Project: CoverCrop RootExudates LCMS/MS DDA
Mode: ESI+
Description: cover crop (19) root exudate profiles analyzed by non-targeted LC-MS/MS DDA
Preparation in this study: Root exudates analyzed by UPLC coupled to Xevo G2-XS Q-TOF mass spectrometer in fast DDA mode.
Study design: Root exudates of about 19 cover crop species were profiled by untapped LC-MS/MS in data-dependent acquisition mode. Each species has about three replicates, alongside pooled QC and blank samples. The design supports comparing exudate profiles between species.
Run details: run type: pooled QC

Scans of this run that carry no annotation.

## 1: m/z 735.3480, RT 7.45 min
211.145;24,
236.281;27,
253.195;24,
299.173;20,
336.228;27,
343.152;33,
347.127;34,
349.116;19,
360.727;20,
361.096;23,
385.124;27,
454.051;39,
466.133;25,
504.958;31,
510.389;22,
525.924;24,
585.599;26,
622.326;21,
623.169;25,
627.833;23,
636.354;22,
638.399;20,
647.366;34,
658.036;22,
658.886;22,
659.225;22,
659.258;47,
664.131;20,
687.124;28,
690.256;40,
695.058;21,
701.408;45,
705.687;24,
718.271;21,
722.328;21,
735.350;1000

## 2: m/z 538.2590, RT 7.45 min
87.046;239,
139.038;273,
153.057;273,
161.066;466,
178.050;398,
241.987;284,
259.205;250,
262.227;284,
265.109;239,
272.160;330,
278.117;432,
284.140;273,
285.923;239,
296.250;239,
313.140;239,
324.767;648,
331.724;398,
349.189;239,
350.152;250,
351.227;1000,
359.217;318,
361.296;239,
367.202;239,
399.017;693,
417.174;318,
439.202;284,
471.197;409,
475.668;295,
480.122;318,
495.198;307,
498.107;341,
516.293;261,
520.293;261,
521.345;807,
529.274;318,
529.785;455

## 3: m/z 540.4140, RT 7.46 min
100.113;126,
112.113;113,
135.088;138,
194.152;392,
194.160;234,
207.061;170,
241.092;135,
261.159;121,
265.196;149,
293.257;449,
294.243;833,
294.254;792,
294.274;149,
310.282;202,
311.260;270,
311.272;866,
311.290;160,
312.258;1000,
313.261;135,
329.285;254,
330.288;156,
366.179;238,
405.664;121,
413.202;152,
427.094;145,
499.306;138,
504.416;163,
505.418;152,
522.432;514,
523.240;117,
523.414;467,
523.436;149,
524.426;121,
526.142;149,
531.878;206,
540.418;276

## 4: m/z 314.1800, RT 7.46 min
67.055;85,
83.087;42,
87.042;40,
96.058;37,
107.047;68,
107.052;223,
111.083;35,
119.086;47,
121.101;37,
123.083;35,
132.092;45,
135.081;1000,
135.093;200,
136.083;77,
139.985;37,
151.899;33,
154.989;45,
174.125;33,
176.086;33,
180.137;37,
187.080;85,
189.095;35,
198.075;33,
207.092;35,
214.131;33,
223.112;53,
228.115;42,
229.056;38,
233.109;33,
245.100;35,
256.113;47,
259.155;35,
267.120;33,
273.206;55,
296.248;40,
299.095;82

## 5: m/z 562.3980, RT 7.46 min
133.085;977,
133.102;674,
135.078;512,
155.110;674,
207.064;838,
225.078;814,
226.102;558,
232.105;628,
237.138;558,
259.070;768,
265.111;977,
268.105;628,
275.145;861,
288.053;582,
320.205;884,
324.751;698,
339.084;698,
350.294;605,
375.157;582,
379.363;628,
383.169;814,
412.255;674,
419.146;651,
421.188;838,
421.253;698,
423.111;535,
447.227;1000,
448.144;628,
457.050;628,
479.030;582,
480.168;768,
491.794;721,
520.275;558,
528.312;721,
544.436;791,
553.153;768

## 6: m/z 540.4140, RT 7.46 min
185.085;92,
194.155;151,
195.159;161,
210.235;92,
253.180;82,
277.240;181,
281.098;89,
287.158;118,
293.266;161,
294.245;1000,
294.263;157,
294.273;125,
311.272;686,
311.281;263,
312.251;236,
312.263;806,
329.283;158,
349.017;108,
355.174;95,
373.141;92,
396.084;102,
413.790;273,
419.004;102,
434.716;95,
435.114;181,
440.300;118,
445.419;82,
447.203;95,
469.189;191,
492.281;85,
504.414;125,
510.246;122,
522.424;407,
523.374;95,
523.402;126,
523.433;148

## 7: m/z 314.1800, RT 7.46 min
85.040;65,
98.058;59,
105.080;109,
107.050;311,
108.057;98,
109.093;68,
109.104;86,
121.025;89,
123.076;124,
133.101;65,
135.081;1000,
135.091;165,
136.087;183,
142.161;83,
175.081;112,
180.144;59,
186.024;109,
189.096;59,
196.126;186,
196.982;71,
197.087;106,
200.137;74,
222.104;89,
228.071;62,
231.133;59,
233.083;74,
233.164;71,
240.123;59,
252.168;71,
255.099;59,
268.206;71,
273.125;74,
274.206;83,
278.200;98,
296.245;59,
297.278;92

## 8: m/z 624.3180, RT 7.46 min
99.052;426,
112.112;611,
133.096;1000,
155.084;444,
209.199;463,
291.136;500,
328.199;518,
371.150;426,
379.295;611,
383.279;537,
408.115;444,
416.311;518,
436.087;796,
436.229;722,
437.224;815,
449.010;444,
450.235;463,
460.943;463,
476.306;444,
479.074;741,
481.076;518,
483.412;722,
493.175;741,
496.183;444,
514.193;444,
518.297;555,
520.142;426,
525.133;574,
540.790;685,
543.824;518,
564.081;481,
571.361;741,
589.256;463,
589.271;741,
593.779;796,
607.307;833

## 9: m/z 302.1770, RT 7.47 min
67.055;389,
71.048;333,
88.077;333,
91.057;278,
95.087;278,
105.071;375,
110.067;347,
120.064;264,
125.093;361,
134.070;417,
135.086;528,
145.098;264,
147.044;389,
153.021;431,
159.087;250,
175.106;250,
175.116;625,
176.018;417,
180.880;528,
198.130;347,
201.065;375,
201.160;264,
202.039;250,
202.088;292,
203.051;264,
203.084;1000,
215.175;250,
224.164;486,
229.114;278,
258.127;264,
259.039;375,
259.138;333,
268.198;417,
284.232;466,
284.245;692,
285.117;555

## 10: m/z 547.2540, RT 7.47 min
89.056;292,
99.083;347,
107.090;306,
113.063;347,
141.088;306,
185.098;458,
191.070;486,
231.165;445,
240.168;320,
255.179;333,
294.243;792,
296.147;292,
321.165;653,
338.149;903,
347.158;389,
357.197;1000,
379.180;542,
382.998;486,
385.092;306,
393.233;361,
396.806;403,
399.140;639,
399.203;528,
421.226;736,
440.302;680,
444.281;458,
445.201;542,
446.006;361,
446.219;375,
453.270;403,
460.280;542,
465.100;514,
503.705;847,
505.739;431,
521.290;347,
529.225;320

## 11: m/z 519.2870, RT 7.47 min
115.093;447,
131.034;465,
135.079;447,
161.062;750,
180.111;447,
188.034;429,
214.096;768,
221.154;447,
255.151;393,
259.160;607,
266.107;590,
277.213;429,
307.748;982,
310.125;465,
313.121;447,
337.138;500,
362.675;429,
397.000;1000,
398.254;804,
399.184;607,
419.290;804,
437.141;947,
440.264;625,
457.287;768,
458.142;875,
461.236;590,
479.233;482,
502.246;679,
502.351;411,
506.589;429

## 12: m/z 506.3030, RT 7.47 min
101.067;312,
113.056;191,
127.120;198,
134.071;227,
149.026;432,
169.084;205,
197.087;191,
202.112;177,
225.195;262,
228.055;312,
235.169;205,
236.138;191,
237.078;198,
256.158;198,
265.110;822,
266.105;304,
271.990;255,
283.151;198,
296.954;184,
305.108;177,
331.144;191,
337.218;319,
339.079;354,
339.226;219,
356.066;184,
361.308;241,
365.091;1000,
366.082;345,
373.194;191,
387.052;227,
448.161;234,
462.017;198,
464.129;219,
465.275;219,
471.173;368,
488.301;198

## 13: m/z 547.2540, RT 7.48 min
149.024;168,
180.135;135,
207.051;174,
243.126;168,
250.149;284,
263.123;161,
278.072;148,
311.197;168,
315.127;148,
334.912;194,
346.144;155,
358.991;148,
362.197;142,
363.171;1000,
384.055;148,
384.174;135,
385.232;290,
388.108;155,
405.169;213,
406.101;181,
407.165;284,
431.191;245,
453.222;258,
465.209;187,
483.217;329,
491.250;181,
501.177;135,
507.122;148,
507.188;148,
507.257;510,
512.282;148,
518.226;142,
519.755;323,
527.731;168,
529.229;252,
529.320;194

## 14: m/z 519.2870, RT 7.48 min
100.118;35,
114.092;33,
153.063;53,
177.111;41,
179.091;33,
207.105;49,
208.110;33,
210.152;48,
217.104;91,
218.077;33,
219.143;41,
237.101;33,
239.166;33,
247.057;35,
252.092;35,
259.052;53,
277.019;41,
344.125;40,
360.228;38,
372.296;97,
391.260;46,
397.143;83,
404.230;46,
440.243;38,
442.242;33,
443.289;46,
446.170;41,
461.171;59,
474.144;49,
474.293;100,
475.350;62,
478.573;59,
480.170;38,
503.070;38,
503.338;35,
519.284;1000

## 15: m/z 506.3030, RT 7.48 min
91.053;232,
95.062;304,
165.088;250,
179.085;411,
200.039;223,
219.103;223,
228.137;304,
237.059;384,
250.123;250,
260.090;232,
265.101;509,
265.120;1000,
268.150;357,
297.007;223,
305.181;454,
313.170;223,
326.207;304,
326.812;277,
350.187;250,
351.211;357,
355.080;339,
359.182;250,
365.075;250,
365.095;214,
365.106;250,
372.204;214,
389.112;562,
390.085;295,
394.088;259,
401.722;598,
403.092;223,
421.276;214,
423.138;223,
461.099;232,
465.281;223,
473.755;295

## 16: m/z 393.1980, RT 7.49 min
112.114;266,
119.086;245,
120.996;351,
124.112;319,
125.027;298,
150.089;223,
181.082;287,
191.101;287,
192.109;319,
195.108;266,
219.103;351,
223.158;223,
230.097;319,
235.222;277,
255.125;340,
265.053;234,
266.186;234,
274.160;266,
279.100;223,
297.243;351,
309.139;511,
311.148;415,
317.229;404,
332.098;404,
332.268;298,
333.203;298,
334.180;521,
335.176;692,
335.204;1000,
335.226;266,
347.245;255,
350.271;266,
353.188;266,
353.219;319,
375.209;404,
375.252;532

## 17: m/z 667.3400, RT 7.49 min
136.085;182,
192.019;379,
207.074;167,
265.118;1000,
268.045;341,
325.196;182,
353.834;189,
397.204;197,
403.101;258,
418.308;182,
418.992;273,
438.685;553,
444.842;189,
484.221;553,
520.206;220,
522.642;326,
545.039;288,
564.297;182,
566.166;235,
567.012;189,
569.396;220,
584.742;258,
584.996;159,
586.271;182,
599.258;167,
627.098;167,
627.711;189,
641.653;205,
642.871;182,
649.369;167,
650.276;167,
665.318;182

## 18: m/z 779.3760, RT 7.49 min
304.196;22,
339.253;18,
365.163;19,
385.157;40,
385.223;18,
386.146;54,
394.664;30,
427.196;22,
447.234;23,
472.167;41,
483.010;16,
495.265;17,
511.105;22,
537.283;16,
557.752;17,
572.402;23,
590.702;20,
608.296;22,
637.969;45,
645.135;28,
668.710;16,
673.159;28,
683.706;45,
698.983;21,
720.320;16,
732.177;17,
735.349;29,
737.045;23,
743.365;32,
746.269;20,
750.541;18,
753.764;18,
754.000;28,
759.256;18,
771.365;25,
779.380;1000

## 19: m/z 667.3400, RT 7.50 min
58.964;377,
177.118;393,
185.072;328,
202.137;492,
257.198;574,
265.101;393,
266.109;410,
281.226;344,
283.232;410,
287.057;426,
289.149;377,
304.125;1000,
331.690;344,
339.208;475,
339.266;393,
381.148;344,
404.160;361,
453.244;557,
457.139;443,
482.470;541,
494.262;443,
500.266;607,
514.258;344,
526.538;393,
571.276;541,
615.566;656,
619.311;426,
621.346;557,
628.522;443,
641.757;426,
650.328;377,
652.926;443,
660.364;590

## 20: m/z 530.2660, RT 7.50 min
112.050;137,
123.119;108,
129.038;89,
142.123;152,
155.085;85,
168.139;111,
177.122;156,
196.143;108,
197.126;93,
203.125;89,
225.070;85,
227.208;104,
233.167;182,
268.207;145,
291.216;201,
295.133;215,
302.179;89,
322.951;115,
338.077;123,
345.232;89,
359.186;100,
367.138;89,
389.174;1000,
389.193;534,
389.764;89,
406.185;119,
408.158;208,
418.482;89,
419.027;145,
457.154;93,
459.277;89,
489.241;149,
490.207;119,
496.090;104,
513.315;108,
530.270;708

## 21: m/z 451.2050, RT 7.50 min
80.055;633,
112.084;377,
114.097;392,
124.107;618,
146.023;392,
151.110;452,
154.133;1000,
160.082;377,
164.929;995,
207.093;392,
228.097;467,
230.029;588,
238.088;377,
247.047;377,
253.146;557,
271.145;377,
275.062;422,
279.162;572,
283.905;422,
289.087;422,
290.176;392,
313.028;377,
320.223;633,
323.224;377,
329.146;377,
351.122;497,
353.255;422,
361.164;829,
365.209;467,
369.217;695,
369.233;772,
393.226;648,
407.194;979,
416.309;407,
423.241;407,
433.308;513

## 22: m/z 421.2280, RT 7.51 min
89.057;178,
121.066;835,
133.085;320,
160.092;178,
165.050;257,
174.064;257,
179.178;178,
187.060;213,
201.127;186,
223.137;249,
236.247;675,
249.114;240,
254.998;195,
264.095;186,
295.145;382,
297.028;266,
303.120;186,
319.168;222,
322.272;249,
331.049;249,
333.241;222,
335.200;513,
336.172;382,
339.103;612,
339.190;195,
361.197;355,
361.224;506,
362.171;240,
363.182;266,
363.274;195,
364.152;444,
403.147;266,
403.178;213,
403.252;213,
403.269;204,
421.231;1000

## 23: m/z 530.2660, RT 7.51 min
57.077;239,
117.056;212,
130.052;248,
133.094;398,
135.088;876,
137.096;248,
142.128;398,
168.140;274,
169.089;212,
177.123;230,
201.010;248,
207.070;513,
210.148;221,
234.151;248,
291.084;327,
291.117;221,
304.203;212,
309.139;239,
365.167;230,
381.710;221,
389.163;897,
389.176;828,
390.184;239,
412.177;1000,
418.069;549,
431.237;221,
433.826;416,
451.183;292,
453.278;354,
471.326;257,
484.185;319,
489.287;221,
489.960;319,
490.198;221,
490.211;226,
512.268;221

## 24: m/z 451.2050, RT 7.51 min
98.097;508,
100.114;478,
107.083;299,
123.085;343,
149.066;373,
150.102;1000,
191.117;313,
197.089;299,
200.129;642,
201.008;358,
202.079;299,
226.065;299,
230.907;806,
232.076;299,
234.151;433,
250.098;299,
255.211;328,
256.203;313,
265.120;642,
304.839;358,
321.052;493,
337.140;358,
356.669;313,
367.201;478,
373.212;776,
389.275;433,
393.218;522,
405.136;328,
410.158;388,
411.188;582,
416.231;358,
420.036;313,
433.216;343,
433.315;328,
434.213;358,
451.202;733

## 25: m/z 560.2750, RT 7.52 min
69.070;543,
136.061;414,
170.159;504,
171.099;427,
179.104;349,
205.165;272,
257.102;466,
258.119;336,
263.128;285,
265.172;504,
285.159;466,
287.202;336,
293.212;272,
332.089;699,
339.164;336,
355.263;311,
362.107;298,
369.248;479,
393.753;336,
401.219;1000,
401.239;336,
402.020;375,
418.009;375,
456.715;530,
460.091;323,
460.107;323,
475.524;815,
480.209;323,
508.778;401,
516.157;388,
520.272;686,
525.322;672,
531.272;957,
542.236;479,
542.306;298,
543.280;285

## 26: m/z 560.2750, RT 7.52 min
89.064;580,
106.076;377,
137.074;391,
139.075;362,
143.111;855,
145.084;406,
171.108;377,
191.084;507,
265.105;725,
286.877;478,
305.168;377,
321.216;1000,
336.170;609,
343.308;710,
349.146;377,
360.708;536,
362.188;493,
401.226;536,
415.202;391,
415.242;420,
430.179;637,
443.273;377,
445.227;391,
451.224;594,
464.235;652,
469.165;406,
478.844;435,
495.299;362,
521.155;377,
531.289;536,
531.765;565,
543.320;637,
543.346;406,
551.443;449

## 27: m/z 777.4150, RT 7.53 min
431.018;38,
440.043;56,
444.200;38,
458.168;66,
461.263;36,
551.871;36,
565.861;40,
576.310;60,
584.277;36,
589.342;108,
604.247;36,
612.789;56,
624.931;40,
648.329;122,
652.327;92,
655.901;36,
659.158;36,
679.303;52,
695.393;40,
699.260;46,
717.314;36,
722.200;40,
724.324;40,
725.731;48,
732.281;48,
732.320;42,
733.310;52,
733.863;50,
737.313;70,
754.653;168,
762.370;46,
772.845;52,
777.418;1000

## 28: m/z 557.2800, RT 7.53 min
130.003;488,
132.037;407,
152.012;326,
171.144;291,
179.075;570,
190.886;361,
243.126;279,
244.161;779,
250.135;326,
267.098;291,
268.109;500,
269.223;384,
282.792;419,
284.010;302,
288.218;349,
308.164;337,
331.198;430,
333.176;291,
341.256;395,
351.726;302,
373.281;291,
395.717;302,
402.317;337,
470.109;279,
474.261;395,
513.890;349,
519.270;756,
526.837;291,
531.307;605,
539.351;291,
548.286;1000

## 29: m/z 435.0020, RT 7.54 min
124.050;673,
128.061;414,
138.098;362,
139.050;345,
140.112;724,
151.082;345,
173.088;483,
173.100;379,
175.120;483,
175.146;397,
192.033;362,
203.174;517,
229.116;345,
231.173;431,
234.160;431,
238.127;1000,
266.149;535,
277.175;414,
278.100;656,
286.958;466,
295.137;345,
301.094;448,
311.166;621,
347.201;569,
347.235;362,
349.121;621,
349.168;638,
353.178;362,
358.228;345,
361.174;362,
373.175;466,
377.133;466,
384.229;379,
391.282;379,
395.183;345,
395.235;362

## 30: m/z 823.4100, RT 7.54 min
121.968;26,
172.994;27,
243.156;56,
305.129;25,
456.170;34,
460.323;49,
486.215;27,
495.197;26,
541.178;27,
555.766;38,
564.303;39,
570.032;49,
597.372;25,
638.855;45,
647.069;29,
673.176;25,
674.909;29,
691.367;39,
695.180;27,
695.230;25,
699.194;26,
699.462;31,
707.354;39,
725.928;30,
743.139;31,
743.286;25,
759.453;29,
760.275;33,
782.177;26,
793.443;30,
794.816;39,
801.992;55,
805.107;44,
814.250;39,
815.898;33,
823.402;1000

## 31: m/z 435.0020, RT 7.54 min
96.080;312,
106.081;572,
121.065;507,
135.044;364,
137.059;325,
137.122;377,
148.042;467,
149.023;467,
153.092;507,
159.117;442,
172.091;883,
177.092;598,
193.092;390,
198.144;377,
207.074;649,
221.087;1000,
235.101;390,
241.944;338,
255.146;520,
265.196;325,
271.224;494,
292.237;507,
300.037;429,
307.140;299,
311.222;467,
331.186;325,
333.146;403,
334.037;325,
334.123;364,
335.152;338,
348.226;312,
349.176;520,
373.197;338,
377.173;299,
377.226;636,
418.335;533

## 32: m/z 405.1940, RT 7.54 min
91.060;509,
123.045;472,
147.118;491,
149.051;604,
189.054;566,
197.157;924,
202.162;453,
203.101;528,
206.084;491,
207.000;509,
218.053;528,
225.095;509,
235.191;472,
252.035;491,
265.130;472,
265.196;755,
266.831;566,
274.193;868,
278.976;472,
279.181;528,
287.099;528,
288.151;472,
289.072;453,
303.167;528,
303.182;472,
306.247;453,
318.214;453,
331.133;528,
331.195;943,
340.724;642,
346.269;472,
346.983;491,
349.126;509,
364.131;661,
369.249;1000,
387.214;472

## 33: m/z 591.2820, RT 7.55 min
109.104;641,
132.992;871,
193.973;615,
200.079;590,
247.114;590,
269.118;1000,
283.707;538,
297.232;666,
301.092;615,
308.099;590,
311.127;897,
327.101;718,
335.106;641,
382.323;590,
392.187;718,
392.921;666,
404.082;615,
411.152;615,
431.263;641,
433.751;692,
439.115;564,
447.245;666,
466.313;641,
491.128;564,
491.206;590,
504.249;718,
505.137;641,
513.301;590,
520.856;641,
541.317;564,
546.263;564,
550.877;666,
551.408;538,
555.447;666,
560.250;871

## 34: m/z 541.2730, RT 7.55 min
93.038;128,
127.052;154,
142.018;195,
149.026;108,
194.968;113,
195.060;123,
224.904;221,
231.128;195,
275.117;211,
281.134;123,
285.076;283,
298.224;221,
309.276;128,
313.141;123,
317.164;128,
327.103;123,
331.067;123,
335.119;118,
359.188;144,
367.254;283,
371.133;154,
373.241;128,
411.051;123,
411.706;144,
424.160;211,
426.745;350,
432.756;164,
470.311;118,
481.268;108,
491.189;113,
495.300;108,
495.320;221,
510.160;380,
524.210;118,
541.270;1000

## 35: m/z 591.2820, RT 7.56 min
130.093;586,
147.084;379,
153.081;810,
177.114;1000,
229.048;431,
244.103;672,
247.177;948,
248.121;448,
258.077;569,
293.201;621,
327.195;414,
334.170;517,
347.195;724,
348.111;844,
359.211;466,
389.722;483,
406.958;414,
409.321;500,
420.214;397,
427.115;569,
435.221;897,
475.217;655,
478.273;431,
494.755;397,
504.086;397,
510.967;517,
528.337;431,
529.323;414,
535.237;414,
540.313;690,
545.244;397,
546.137;414,
550.234;569,
560.050;483,
566.956;655,
573.245;414

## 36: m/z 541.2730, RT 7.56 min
67.058;458,
83.089;687,
114.090;479,
172.095;854,
187.055;667,
201.075;1000,
213.149;646,
217.104;687,
257.139;437,
286.111;479,
293.124;500,
296.179;562,
298.155;896,
332.087;625,
337.243;521,
339.236;583,
369.805;500,
378.928;458,
409.261;562,
422.043;437,
432.173;500,
440.183;458,
451.328;938,
456.191;917,
460.256;437,
461.147;521,
465.321;521,
474.386;646,
492.379;521,
498.303;479,
512.242;542,
513.229;854,
523.333;500

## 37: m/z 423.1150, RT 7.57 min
113.129;226,
117.020;283,
124.053;302,
173.059;189,
174.930;208,
177.087;189,
183.178;189,
185.130;283,
195.150;387,
195.928;217,
197.161;236,
199.030;198,
205.128;283,
218.089;208,
224.113;415,
253.121;217,
270.194;340,
277.205;236,
287.167;189,
290.173;226,
295.179;189,
302.233;283,
310.214;245,
337.135;198,
342.229;274,
370.729;208,
378.169;226,
378.285;198,
382.144;217,
382.168;1000,
382.288;349,
383.181;510,
383.219;226,
403.193;264,
405.213;217,
406.304;198

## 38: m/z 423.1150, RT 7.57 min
112.116;450,
113.101;400,
135.081;483,
136.052;433,
145.103;483,
149.100;850,
167.068;783,
189.165;517,
210.167;650,
227.062;700,
247.125;550,
261.080;600,
262.145;500,
275.140;417,
278.192;700,
295.249;583,
297.111;417,
335.142;417,
335.226;900,
342.178;550,
343.264;433,
349.193;817,
351.252;483,
361.244;650,
361.268;836,
367.212;683,
374.174;650,
377.225;1000,
378.240;433,
383.151;556,
383.167;643,
386.269;483,
390.210;500,
392.310;417,
405.300;717,
406.267;467

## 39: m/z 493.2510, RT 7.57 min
89.062;268,
116.052;145,
124.039;134,
160.082;220,
183.095;166,
193.036;166,
193.113;182,
261.148;150,
301.144;150,
303.191;150,
339.061;155,
367.229;745,
370.698;193,
375.214;177,
378.227;247,
380.048;139,
393.139;150,
409.283;134,
409.832;188,
411.134;139,
411.229;171,
414.201;134,
433.228;241,
453.146;139,
453.162;134,
453.208;273,
453.804;145,
461.123;450,
462.122;188,
470.745;139,
473.191;150,
475.249;139,
475.312;281,
476.303;273,
485.257;214,
493.256;1000

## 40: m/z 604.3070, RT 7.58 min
137.095;79,
147.124;117,
199.136;114,
236.112;131,
286.900;86,
307.149;83,
321.145;204,
345.203;86,
349.214;207,
398.206;100,
403.212;79,
409.107;207,
413.121;255,
413.138;97,
413.190;83,
414.137;184,
422.650;100,
446.335;86,
449.238;117,
452.219;141,
452.529;235,
461.012;86,
466.137;100,
471.295;90,
476.262;104,
477.073;86,
487.847;100,
511.249;83,
522.175;83,
522.253;90,
543.317;104,
544.981;90,
546.755;110,
564.314;86,
573.238;90,
604.307;1000
